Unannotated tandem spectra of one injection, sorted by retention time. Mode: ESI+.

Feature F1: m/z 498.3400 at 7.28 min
Large, > 50 %: 183.9872, 480.2556. Medium, 15–50 %: 184.9809, 185.9932, 479.2566. Small, ≤ 15 %: 478.2625.

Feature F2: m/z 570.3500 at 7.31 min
Large, > 50 %: 104.1068, 184.0732. Medium, 15–50 %: 570.3542. Small, ≤ 15 %: 510.2673, 511.2695, 552.3445.

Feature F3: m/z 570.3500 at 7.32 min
Large, > 50 %: 552.3214. Medium, 15–50 %: 184.0050, 553.3707. Small, ≤ 15 %: 371.1710, 510.2210, 511.2399.

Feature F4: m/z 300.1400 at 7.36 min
Large, > 50 %: 282.2078. Medium, 15–50 %: 199.1907, 240.2002, 255.8242, 264.2515, 265.2599, 283.1971. Small, ≤ 15 %: 105.9622, 114.0881, 156.1600, 200.1330, 222.2149, 223.1033, 226.2661, 236.8211, 245.0056, 254.8055, 258.2047, 260.2325, 266.3107, 280.0808, 281.3145.

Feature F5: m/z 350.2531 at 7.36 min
Large, > 50 %: 171.1199. Medium, 15–50 %: 143.0886. Small, ≤ 15 %: 115.0936, 117.0729, 133.1043, 135.0836, 218.1570, 350.2536.

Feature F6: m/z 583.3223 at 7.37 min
Large, > 50 %: 104.1068, 155.0106, 498.2528. Medium, 15–50 %: 123.0416, 184.0729, 186.0743, 190.2453, 251.8114, 326.2337, 433.7035, 459.2431, 509.2621, 559.2298.

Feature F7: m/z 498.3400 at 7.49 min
Large, > 50 %: 479.3525. Medium, 15–50 %: 184.0465, 480.3124. Small, ≤ 15 %: 104.0492, 185.0402.

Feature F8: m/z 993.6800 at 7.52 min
Large, > 50 %: 104.1068, 184.0732, 497.3428. Medium, 15–50 %: 185.0768, 496.3398, 498.3452. Small, ≤ 15 %: 105.1101, 124.9996, 186.0774, 478.3295, 479.3322, 480.3351.

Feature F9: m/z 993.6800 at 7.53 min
Large, > 50 %: 496.3462, 497.3459, 498.3276. Medium, 15–50 %: 479.3347, 599.4315, 600.4304, 601.4315. Small, ≤ 15 %: 478.3346, 480.3463, 510.3723, 511.3450, 512.3561.

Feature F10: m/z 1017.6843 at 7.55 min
Large, > 50 %: 184.0730. Medium, 15–50 %: 104.1067, 496.3391. Small, ≤ 15 %: 478.3287, 522.3549.

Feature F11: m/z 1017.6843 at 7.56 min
Large, > 50 %: 496.3136, 522.3209. Medium, 15–50 %: 625.4216. Small, ≤ 15 %: 478.3348, 504.3489, 510.3433, 536.3987, 679.3478.

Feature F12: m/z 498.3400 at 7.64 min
Large, > 50 %: 184.0731. Medium, 15–50 %: 104.1067, 105.1100, 185.0767, 186.0775, 498.3450. Small, ≤ 15 %: 480.3344.

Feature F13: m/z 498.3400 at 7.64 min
Large, > 50 %: 480.3579. Medium, 15–50 %: 184.0477, 479.3768. Small, ≤ 15 %: 105.0575, 185.0868, 186.0554, 478.3577.

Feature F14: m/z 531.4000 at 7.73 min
Large, > 50 %: 184.0731. Medium, 15–50 %: 104.1067, 185.0767, 186.0774, 531.4050. Small, ≤ 15 %: 105.1100, 513.3939.

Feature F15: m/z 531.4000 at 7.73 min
Large, > 50 %: 513.3571. Medium, 15–50 %: 183.9998, 512.3794. Small, ≤ 15 %: 185.0311, 186.0337, 511.3900.

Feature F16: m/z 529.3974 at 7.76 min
Large, > 50 %: 512.3700. Medium, 15–50 %: 184.0425. Small, ≤ 15 %: 184.9995, 511.3936.

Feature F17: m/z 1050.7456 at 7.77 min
Large, > 50 %: 104.1068, 184.0732, 529.3990. Medium, 15–50 %: 522.3555. Small, ≤ 15 %: 124.9997, 258.1100, 504.3450, 511.3884.

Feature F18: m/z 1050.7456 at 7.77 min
Large, > 50 %: 522.3549, 529.3709. Medium, 15–50 %: 625.4086, 632.4863. Small, ≤ 15 %: 504.3478, 511.4019, 528.5981, 536.3458, 543.3980.

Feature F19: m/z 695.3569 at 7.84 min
Large, > 50 %: 184.0497. Medium, 15–50 %: 635.3820, 677.4878, 686.5078. Small, ≤ 15 %: 185.1623, 265.1102, 349.9768, 351.1979, 361.2281, 369.4012, 393.1209, 415.4801, 522.3577, 525.3921, 539.4318, 541.5176, 545.4193, 550.4292, 552.4785, 589.3410, 607.3718, 637.4379, 639.3875, 652.5406, 660.5398, 661.5373, 663.5728, 678.4637.

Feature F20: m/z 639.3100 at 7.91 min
Large, > 50 %: 583.2480. Medium, 15–50 %: 527.1858, 582.2457, 639.3114. Small, ≤ 15 %: 337.0234, 338.0265, 393.0865, 394.0896, 395.0910, 526.1836.

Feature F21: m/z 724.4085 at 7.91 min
Large, > 50 %: 638.3480. Medium, 15–50 %: 332.1866, 544.2925, 585.9292, 621.3618, 637.4677, 706.1752. Small, ≤ 15 %: 256.1926, 309.1672, 365.1736, 444.0036, 532.2782, 550.2057, 567.2686, 595.6584, 603.2281, 607.4042, 631.0382, 636.4694, 639.3928, 650.7905, 660.2109, 664.3223, 675.4343, 677.4008, 688.3999, 691.5818, 707.5482.

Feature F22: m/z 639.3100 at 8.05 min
Large, > 50 %: 583.2482. Medium, 15–50 %: 527.1857, 582.2455, 639.3116. Small, ≤ 15 %: 337.0234, 359.2159, 393.0860, 394.0896, 395.0910, 526.1836.

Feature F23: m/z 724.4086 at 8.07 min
Large, > 50 %: 690.5143, 706.2684, 707.4017. Medium, 15–50 %: 453.1827, 482.4323, 517.4215, 518.2814, 544.3251, 546.3109, 574.3625, 603.1034, 617.9702, 621.3336, 639.5268, 661.3185, 664.4805, 665.3491, 666.4319, 675.5170, 678.6888, 688.5643, 689.4136. Small, ≤ 15 %: 464.3584, 533.3547, 584.0422, 588.1020, 619.7937, 663.7355.

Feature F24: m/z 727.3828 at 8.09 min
Large, > 50 %: 613.2681, 669.3310. Medium, 15–50 %: 369.1827, 557.2065. Small, ≤ 15 %: 313.1204, 614.2732, 670.3394, 727.3864.

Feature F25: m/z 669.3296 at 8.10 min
Large, > 50 %: 369.1829, 557.2073, 613.2694. Medium, 15–50 %: 181.0263, 313.1203, 614.2737, 669.3323. Small, ≤ 15 %: 189.0314, 227.0471, 245.0941, 283.1096, 339.1725, 370.1860, 383.1984, 501.1448, 558.2103.

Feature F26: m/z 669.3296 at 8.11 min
Large, > 50 %: 613.3138. Small, ≤ 15 %: 369.2204, 557.2468, 612.7044.

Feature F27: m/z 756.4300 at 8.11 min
Large, > 50 %: 669.3311. Medium, 15–50 %: 369.1819, 613.2689, 670.3347, 756.4345. Small, ≤ 15 %: 557.2034, 614.2742.

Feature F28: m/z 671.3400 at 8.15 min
Large, > 50 %: 369.1826, 370.1857, 614.2724, 615.2750, 671.3380. Medium, 15–50 %: 181.0260, 313.1197, 314.1234, 371.1883, 558.2101, 559.2122. Small, ≤ 15 %: 182.0294, 189.0311, 245.0939, 246.0973, 283.1093, 284.1126, 315.1254, 557.2073, 613.2676.

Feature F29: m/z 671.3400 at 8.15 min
Large, > 50 %: 614.2954. Medium, 15–50 %: 613.5934, 615.1368. Small, ≤ 15 %: 369.1322, 370.1145, 558.1562.

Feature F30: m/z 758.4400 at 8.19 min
Large, > 50 %: 670.3505, 671.3170. Medium, 15–50 %: 669.3539.

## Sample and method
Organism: Homo sapiens
Instrument: LTQ Velos ETD
Clinical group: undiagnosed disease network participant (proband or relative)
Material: blood plasma
Method: LC-MS/MS lipidomics, positive mode
Data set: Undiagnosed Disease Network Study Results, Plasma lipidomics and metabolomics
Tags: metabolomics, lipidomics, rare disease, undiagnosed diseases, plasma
